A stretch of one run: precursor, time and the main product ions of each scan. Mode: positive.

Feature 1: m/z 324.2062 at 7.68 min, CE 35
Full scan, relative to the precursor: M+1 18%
strong (>30%): 269.1637
medium (5-30%): 268.2333
weak (<5%): 212.1266

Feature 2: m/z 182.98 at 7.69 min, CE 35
strong (>30%): 141.8411

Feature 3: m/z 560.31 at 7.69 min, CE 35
strong (>30%): 539.0576 511.3478
medium (5-30%): 480.0272 523.7981

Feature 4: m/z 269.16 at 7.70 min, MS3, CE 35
strong (>30%): 213.1572 212.2020
medium (5-30%): 253.1883

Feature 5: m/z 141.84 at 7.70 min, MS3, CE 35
strong (>30%): 97.8660

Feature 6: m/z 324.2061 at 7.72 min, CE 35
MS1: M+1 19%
strong (>30%): 268.1633
weak (<5%): 212.1491

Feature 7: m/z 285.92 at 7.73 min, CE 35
strong (>30%): 251.3163 254.1059
medium (5-30%): 260.2925 274.8829 231.1838 147.0905 130.0985 243.8074 249.2875
weak (<5%): 182.7912 173.8430 109.9388 266.3286 255.2399

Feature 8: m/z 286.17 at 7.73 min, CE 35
strong (>30%): 254.0047 251.2228 274.8784
medium (5-30%): 251.8831 260.2947 231.1181 146.9688 248.0122 130.0079 129.1076 182.8300
weak (<5%): 255.1680 250.0819 109.9788

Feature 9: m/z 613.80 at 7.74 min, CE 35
strong (>30%): 575.8947 457.9473 578.1896 597.4167 568.6035 605.0720 524.4423
medium (5-30%): 455.3871

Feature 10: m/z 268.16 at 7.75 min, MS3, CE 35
strong (>30%): 212.0552
medium (5-30%): 252.0319

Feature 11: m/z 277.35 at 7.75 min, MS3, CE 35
strong (>30%): 270.3264
medium (5-30%): 251.4324 234.7942 260.4268

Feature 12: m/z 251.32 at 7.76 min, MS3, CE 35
strong (>30%): 231.2465
medium (5-30%): 242.5001 221.8594 195.1958
weak (<5%): 194.2531 236.1158 232.1790

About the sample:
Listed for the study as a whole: food metagenome, blank sample
MS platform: LTQ-FT (Thermo Fisher Scientific)
This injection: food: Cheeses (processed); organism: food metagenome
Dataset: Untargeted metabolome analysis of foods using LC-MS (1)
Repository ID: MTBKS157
